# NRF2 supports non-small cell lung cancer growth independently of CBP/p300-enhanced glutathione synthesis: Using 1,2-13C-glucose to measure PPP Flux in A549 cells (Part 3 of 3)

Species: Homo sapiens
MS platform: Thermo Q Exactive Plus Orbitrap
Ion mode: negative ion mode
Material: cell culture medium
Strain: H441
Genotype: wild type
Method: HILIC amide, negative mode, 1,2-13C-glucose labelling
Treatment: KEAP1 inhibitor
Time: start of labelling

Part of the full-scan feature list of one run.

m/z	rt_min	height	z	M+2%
185.118	0.14	1.5e5	-	-
173.081	0.14	1.5e5	-	-
169.086	0.14	1.5e5	-	-
63.991	0.14	1.4e5	-	-
183.102	0.14	1.3e5	-	-
213.055	0.14	1.3e5	-	-
143.990	0.14	1.3e5	-	-
111.044	0.14	1.2e5	-	-
111.019	0.14	1.2e5	-	-
100.039	0.14	1.2e5	-	-
185.081	0.14	1.1e5	-	-
152.034	0.14	1.1e5	-	-
87.019	0.14	1.1e5	-	-
183.066	0.14	1.1e5	-	-
101.034	0.14	1.1e5	-	-
96.959	0.14	1.0e5	-	-
145.086	0.14	1.0e5	-	-
125.060	0.14	1.0e5	-	-
97.028	0.14	1.0e5	-	-
111.008	0.14	1.0e5	-	-
155.107	0.14	1.0e5	-	-
149.060	0.14	1.0e5	-	-
138.055	0.14	9.9e4	-	-
173.045	0.14	9.4e4	-	-
125.023	0.14	9.4e4	-	-
218.006	0.14	9.3e4	-	-
167.071	0.14	9.1e4	-	-
126.019	0.14	9.0e4	-	-
180.030	0.14	8.9e4	-	-
142.050	0.14	8.9e4	-	-
153.030	0.14	8.8e4	-	-
168.066	0.14	8.7e4	-	-
156.066	0.14	8.4e4	-	-
199.097	0.14	8.4e4	-	-
154.050	0.14	8.4e4	-	-
153.055	0.14	8.3e4	-	-
187.097	0.14	8.3e4	-	-
139.075	0.14	8.3e4	-	-
113.035	0.14	8.3e4	-	-
179.034	0.14	8.2e4	-	-
166.050	0.14	8.2e4	-	-
102.019	0.14	8.0e4	-	-
248.851	0.14	7.8e4	-	-
136.025	0.14	7.7e4	-	-
193.050	0.14	7.7e4	-	-
187.061	0.14	7.6e4	-	-
166.014	0.14	7.5e4	-	-
165.055	0.14	7.4e4	-	-
211.097	0.14	7.3e4	-	-
181.086	0.14	7.3e4	-	-
201.076	0.14	7.1e4	-	-
139.039	0.14	7.1e4	-	-
197.118	0.14	7.0e4	-	-
153.019	0.14	7.0e4	-	-
232.975	0.15	6.8e5	1	-
156.990	0.15	5.7e5	-	-
339.904	0.15	3.5e5	-	-
112.984	0.15	3.2e5	-	-
249.098	0.15	3.0e5	-	-
346.872	0.15	2.9e5	-	-
167.877	0.15	2.4e5	-	-
560.876	0.15	2.3e5	-	-
169.877	0.15	1.7e5	-	-
348.870	0.15	1.7e5	-	-
257.939	0.15	1.6e5	-	-
223.020	0.15	1.4e5	-	-
370.916	0.15	1.4e5	-	-
562.874	0.15	1.3e5	-	-
189.857	0.15	1.2e5	-	-
218.959	0.15	1.1e5	-	-
171.874	0.15	9.3e4	-	-
192.883	0.15	8.6e4	-	-
111.933	0.15	8.5e4	-	-
254.926	0.15	8.0e4	-	-
381.882	0.15	3.7e5	-	-
268.942	0.15	1.8e5	-	-
187.860	0.15	1.6e5	-	-
128.009	0.15	1.2e5	-	-
178.842	0.15	7.2e4	-	-
127.000	0.16	8.2e5	-	-
383.881	0.16	3.2e5	-	-
248.956	0.16	1.8e5	-	-
156.998	0.16	1.2e5	-	-
155.873	0.16	7.9e4	-	-
188.971	0.17	7.2e4	-	-
248.846	0.18	3.0e5	-	-
132.056	0.18	2.0e5	-	-
145.051	0.18	1.9e5	-	-
130.040	0.18	1.0e5	-	-
133.051	0.18	1.0e5	-	-
135.970	0.18	5.6e5	-	-
85.003	0.20	2.8e5	-	-
91.029	0.20	4.1e5	-	-
87.044	0.20	5.8e5	-	-
83.024	0.21	8.1e5	-	-
73.028	0.21	6.4e5	-	-
109.040	0.21	5.8e5	1	-
107.035	0.21	4.3e5	-	-
145.051	0.21	3.2e5	-	-
124.050	0.21	3.1e5	-	-
249.100	0.21	2.7e5	-	-
92.024	0.21	2.6e5	-	-
120.056	0.21	2.3e5	-	-
118.040	0.21	2.1e5	-	-
121.051	0.21	1.3e5	-	-
138.066	0.21	1.1e5	-	-
150.066	0.21	1.0e5	-	-
134.071	0.21	9.9e4	-	-
104.024	0.21	8.6e4	-	-
225.089	0.21	7.2e4	-	-
127.000	0.21	5.4e5	-	-
131.035	0.21	2.0e5	-	-
169.877	0.22	1.3e5	-	-
101.060	0.22	6.3e5	-	-
130.040	0.23	2.4e5	-	-
157.051	0.23	1.9e5	-	-
159.067	0.23	1.8e5	-	-
163.062	0.23	1.6e5	-	-
136.051	0.23	1.4e5	-	-
96.055	0.23	1.2e5	-	-
122.035	0.23	1.1e5	-	-
104.024	0.23	1.0e5	-	-
134.035	0.23	9.6e4	-	-
144.056	0.23	9.4e4	-	-
146.071	0.23	8.0e4	-	-
175.062	0.23	8.0e4	-	-
198.078	0.23	7.9e4	-	-
173.082	0.23	7.8e4	-	-
161.082	0.23	7.6e4	-	-
132.056	0.23	3.0e5	-	-
133.051	0.23	2.1e5	-	-
171.067	0.23	1.6e5	-	-
186.078	0.23	1.4e5	-	-
147.067	0.23	1.3e5	-	-
148.051	0.23	1.2e5	-	-
172.062	0.23	8.0e4	-	-
200.094	0.23	7.0e4	-	-
140.985	0.25	2.3e5	-	-
146.907	0.25	8.3e4	-	-
248.846	0.26	3.0e5	-	-
129.091	0.28	4.0e5	-	-
157.122	0.29	2.9e5	-	-
127.000	0.30	6.7e5	-	-
278.001	0.30	1.1e5	-	-
120.056	0.32	4.0e5	-	-
249.100	0.32	2.9e5	-	-
129.091	0.33	4.3e5	-	-
83.024	0.33	1.0e6	1	-
130.040	0.33	1.0e6	-	-
124.050	0.33	8.7e5	-	-
131.035	0.33	8.3e5	-	-
133.051	0.33	7.2e5	-	-
157.051	0.33	6.7e5	-	-
118.040	0.33	6.3e5	-	-
171.067	0.33	5.7e5	-	-
186.078	0.33	5.6e5	-	-
159.067	0.33	5.4e5	-	-
105.045	0.33	5.4e5	1	-
92.024	0.33	5.4e5	-	-
121.051	0.33	5.1e5	-	-
123.055	0.33	5.0e5	-	-
163.062	0.33	4.8e5	-	-
147.067	0.33	4.4e5	-	-
148.051	0.33	3.6e5	-	-
116.024	0.33	3.6e5	-	-
136.051	0.33	3.3e5	-	-
134.035	0.33	3.2e5	-	-
150.066	0.33	3.1e5	-	-
144.056	0.33	3.0e5	-	-
172.062	0.33	2.9e5	-	-
198.078	0.33	2.9e5	-	-
96.055	0.33	2.8e5	-	-
146.071	0.33	2.7e5	-	-
122.035	0.33	2.7e5	-	-
90.008	0.33	2.6e5	-	-
134.071	0.33	2.6e5	-	-
173.082	0.33	2.5e5	-	-
138.066	0.33	2.3e5	-	-
95.024	0.33	2.2e5	-	-
213.089	0.33	2.2e5	-	-
161.082	0.33	2.1e5	-	-
107.024	0.33	2.0e5	-	-
107.037	0.33	1.8e5	-	-
162.066	0.33	1.7e5	-	-
175.062	0.33	1.7e5	-	-
189.077	0.33	1.7e5	-	-
225.089	0.33	1.7e5	-	-
183.067	0.33	1.7e5	-	-
184.062	0.33	1.6e5	-	-
190.073	0.33	1.6e5	-	-
200.094	0.33	1.6e5	-	-
142.040	0.33	1.5e5	-	-
212.094	0.33	1.4e5	-	-
108.055	0.33	1.4e5	-	-
158.046	0.33	1.4e5	-	-
156.056	0.33	1.4e5	-	-
149.046	0.33	1.4e5	-	-
202.073	0.33	1.4e5	-	-
210.078	0.33	1.4e5	-	-
89.013	0.33	1.3e5	-	-
